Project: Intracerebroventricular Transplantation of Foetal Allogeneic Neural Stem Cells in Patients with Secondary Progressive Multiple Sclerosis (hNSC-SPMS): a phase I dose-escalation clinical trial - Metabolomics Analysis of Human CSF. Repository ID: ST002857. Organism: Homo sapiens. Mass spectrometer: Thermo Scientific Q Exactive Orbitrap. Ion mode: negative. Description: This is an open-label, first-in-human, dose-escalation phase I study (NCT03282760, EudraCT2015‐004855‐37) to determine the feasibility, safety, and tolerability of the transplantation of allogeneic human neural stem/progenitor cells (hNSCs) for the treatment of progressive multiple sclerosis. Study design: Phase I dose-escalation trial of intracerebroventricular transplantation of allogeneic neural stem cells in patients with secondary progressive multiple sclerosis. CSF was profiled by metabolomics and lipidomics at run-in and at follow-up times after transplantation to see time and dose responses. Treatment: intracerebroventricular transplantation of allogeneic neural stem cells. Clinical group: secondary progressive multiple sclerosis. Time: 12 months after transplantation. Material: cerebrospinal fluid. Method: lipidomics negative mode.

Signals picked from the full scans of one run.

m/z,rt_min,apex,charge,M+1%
296.5105,2.91,8.2e4,-,-
164.8176,2.91,8.2e4,-,-
148.8180,2.91,6.0e4,-,-
167.0816,2.91,5.3e4,-,-
395.0681,2.92,1.1e5,-,-
148.0757,2.92,7.1e4,-,-
226.0288,2.93,1.0e5,-,-
407.2652,2.94,8.0e4,-,-
299.0809,2.94,8.0e4,-,-
433.0289,2.94,5.8e4,-,-
212.1289,2.94,3.5e4,-,-
1078.2532,2.95,1.1e5,1,52
673.1502,2.95,8.3e4,-,-
414.9973,2.96,5.4e4,-,-
433.0111,2.96,5.1e4,-,-
195.1134,2.96,4.5e4,-,-
823.1669,2.97,7.0e4,-,-
535.1538,2.97,5.3e4,-,-
726.1268,2.97,3.1e4,-,-
613.0763,2.97,8.4e4,-,-
655.0664,2.97,6.9e4,-,-
339.3266,2.97,4.7e4,-,-
433.0675,2.97,3.7e4,-,-
201.9359,2.97,3.4e4,-,-
177.1024,2.97,2.4e4,-,-
533.1554,2.98,8.1e4,-,-
351.2517,2.98,6.1e4,-,-
425.2767,2.98,5.4e4,-,-
139.0865,2.98,3.7e4,-,-
641.1068,2.99,8.7e4,1,65
178.0978,2.99,5.9e4,-,-
657.0672,2.99,4.3e4,-,-
379.9998,2.99,3.2e4,-,-
571.1117,3.00,1.1e5,1,56
164.0821,3.00,5.1e4,-,-
163.0606,3.00,4.9e4,-,-
895.4049,3.00,4.7e4,-,-
725.1255,3.00,4.6e4,-,-
254.0745,3.00,3.9e4,-,-
539.0928,3.02,1.1e5,1,40
771.1157,3.02,9.7e4,1,67
305.9637,3.02,9.0e4,-,-
274.9719,3.02,8.1e4,-,-
415.0925,3.02,8.0e4,-,-
710.1657,3.02,7.4e4,-,-
232.9243,3.02,7.1e4,-,-
522.3327,3.02,6.8e4,-,-
306.9611,3.02,6.4e4,-,-
479.0721,3.02,6.3e4,-,-
343.0529,3.02,6.1e4,-,-
376.0420,3.02,5.9e4,-,-
703.1433,3.02,5.8e4,-,-
317.0187,3.02,5.4e4,-,-
693.1238,3.02,4.4e4,-,-
715.1807,3.02,3.9e4,-,-
1207.2558,3.02,3.2e4,1,110
1147.2752,3.03,9.9e4,1,106
389.0587,3.03,7.9e4,-,-
397.3323,3.03,7.4e4,-,-
181.0975,3.03,7.0e4,-,-
168.0363,3.03,6.8e4,-,-
389.0947,3.03,5.9e4,-,-
699.1487,3.03,5.6e4,1,67
731.1201,3.03,5.0e4,-,-
681.1496,3.03,4.3e4,-,-
567.0885,3.03,4.0e4,-,-
701.1662,3.03,3.3e4,-,-
688.1144,3.03,3.1e4,-,-
825.1136,3.03,2.9e4,-,-
152.0707,3.03,2.9e4,-,-
157.0610,3.03,2.8e4,-,-
745.1900,3.04,1.1e5,1,29
658.1406,3.04,9.2e4,1,67
453.0368,3.04,8.1e4,-,-
297.2799,3.04,4.9e4,-,-
222.1245,3.04,4.1e4,-,-
226.1444,3.04,3.5e4,-,-
193.0350,3.04,3.0e4,-,-
151.0502,3.04,2.6e4,-,-
224.1288,3.04,2.5e4,-,-
242.0607,3.04,1.9e4,-,-
717.1049,3.05,6.3e4,-,-
163.0868,3.05,4.4e4,-,-
753.1019,3.05,3.0e4,-,-
375.1818,3.05,2.3e4,-,-
1343.2065,3.06,6.2e4,1,115
584.0481,3.06,6.1e4,-,-
718.1050,3.06,5.4e4,-,-
228.1238,3.06,3.0e4,-,-
248.1406,3.06,3.0e4,-,-
755.1325,3.07,1.1e5,1,53
831.0833,3.07,7.4e4,1,73
165.2613,3.07,4.2e4,-,-
202.0290,3.07,3.3e4,-,-
255.1350,3.07,3.0e4,-,-
224.1402,3.07,2.9e4,-,-
223.1204,3.08,2.2e4,-,-
223.3769,3.09,7.0e4,-,-
897.1887,3.09,2.2e4,-,-
732.1173,3.09,2.0e4,-,-
449.0612,3.09,4.8e4,-,-
411.3482,3.09,3.3e4,-,-
525.1331,3.10,2.2e4,-,-
840.5757,3.10,2.0e4,-,-
297.1533,3.10,1.4e4,-,-
222.6788,3.11,5.0e4,-,-
460.0777,3.11,2.7e4,-,-
705.0970,3.11,2.4e4,-,-
816.5760,3.11,2.0e4,-,-
216.1237,3.11,1.9e4,-,-
869.1671,3.11,1.8e4,1,81
433.0665,3.11,1.4e4,-,-
265.1559,3.11,1.4e4,-,-
206.0931,3.11,1.3e4,-,-
223.3749,3.12,5.5e4,-,-
827.1419,3.12,4.1e4,-,-
715.1259,3.12,3.9e4,1,65
685.1491,3.12,3.1e4,-,-
686.1509,3.12,2.6e4,-,-
543.1200,3.12,2.0e4,-,-
687.1493,3.12,1.9e4,-,-
819.1384,3.12,1.9e4,-,-
154.0975,3.12,1.5e4,-,-
749.1456,3.12,6.2e4,-,-
449.0982,3.12,2.6e4,-,-
163.0607,3.12,1.4e4,-,-
211.1334,3.12,1.2e4,-,-
721.1281,3.13,7.9e4,1,63
750.1447,3.13,5.3e4,1,46
387.0613,3.13,4.3e4,-,-
327.0942,3.13,3.2e4,-,-
176.0822,3.13,2.5e4,-,-
227.0288,3.13,1.8e4,-,-
871.1652,3.13,1.7e4,-,-
625.1491,3.14,7.6e4,1,57
463.0604,3.14,4.0e4,1,33
886.1122,3.14,3.1e4,-,-
661.1257,3.14,2.5e4,-,-
953.1237,3.14,2.4e4,1,84
833.1908,3.14,2.2e4,-,-
689.1459,3.14,1.4e4,-,-
220.1091,3.14,1.4e4,-,-
259.1219,3.14,1.3e4,-,-
915.6000,3.15,2.7e4,1,62
663.1239,3.15,2.3e4,-,-
234.1249,3.15,1.7e4,-,-
207.1134,3.15,3.5e4,-,-
657.1579,3.15,1.9e4,-,-
219.1136,3.15,1.6e4,-,-
579.0702,3.16,1.0e5,-,-
580.0708,3.16,7.8e4,1,42
337.3116,3.16,7.0e4,1,23
828.1416,3.16,1.8e4,-,-
824.1464,3.17,1.0e5,1,77
761.1499,3.17,5.3e4,1,58
884.1135,3.17,5.0e4,-,-
669.1749,3.17,3.7e4,1,61
921.1334,3.17,2.4e4,-,-
955.1225,3.17,1.9e4,-,-
207.0874,3.17,1.5e4,-,-
922.1337,3.17,2.5e4,1,76
425.3636,3.18,5.1e4,-,-
190.0979,3.18,2.7e4,-,-
728.1091,3.18,1.9e4,-,-
653.1442,3.19,1.7e4,-,-
654.0881,3.19,6.5e4,-,-
727.1091,3.19,1.7e4,-,-
819.5954,3.19,1.4e4,-,-
790.1452,3.20,8.0e4,1,62
521.1010,3.20,5.3e4,-,-
193.0978,3.20,2.7e4,-,-
125.0708,3.20,1.4e4,-,-
789.1460,3.21,7.7e4,-,-
669.1421,3.21,2.1e4,-,-
270.1464,3.21,1.5e4,-,-
857.0939,3.22,8.1e4,1,71
325.3113,3.22,3.4e4,-,-
887.1125,3.22,1.9e4,-,-
877.1450,3.22,1.3e4,-,-
175.0869,3.22,1.2e4,-,-
780.1174,3.23,8.5e4,-,-
655.0897,3.23,3.9e4,1,53
783.1137,3.23,3.6e4,-,-
191.0820,3.23,1.7e4,-,-
641.0147,3.23,1.7e4,-,-
715.0524,3.23,1.5e4,-,-
830.1704,3.23,9.8e3,-,-
827.1740,3.23,3.0e4,-,-
877.2160,3.23,2.5e4,-,-
759.5661,3.23,1.2e4,-,-
956.1549,3.24,5.7e4,1,88
439.3793,3.24,2.8e4,-,-
867.1881,3.24,2.8e4,1,74
878.2161,3.24,2.5e4,1,80
270.2523,3.24,1.3e4,-,-
806.1040,3.25,5.4e4,-,-
894.2058,3.25,3.5e4,1,69
875.1452,3.25,1.6e4,-,-
836.1335,3.25,1.2e4,-,-
929.1333,3.25,3.1e4,1,74
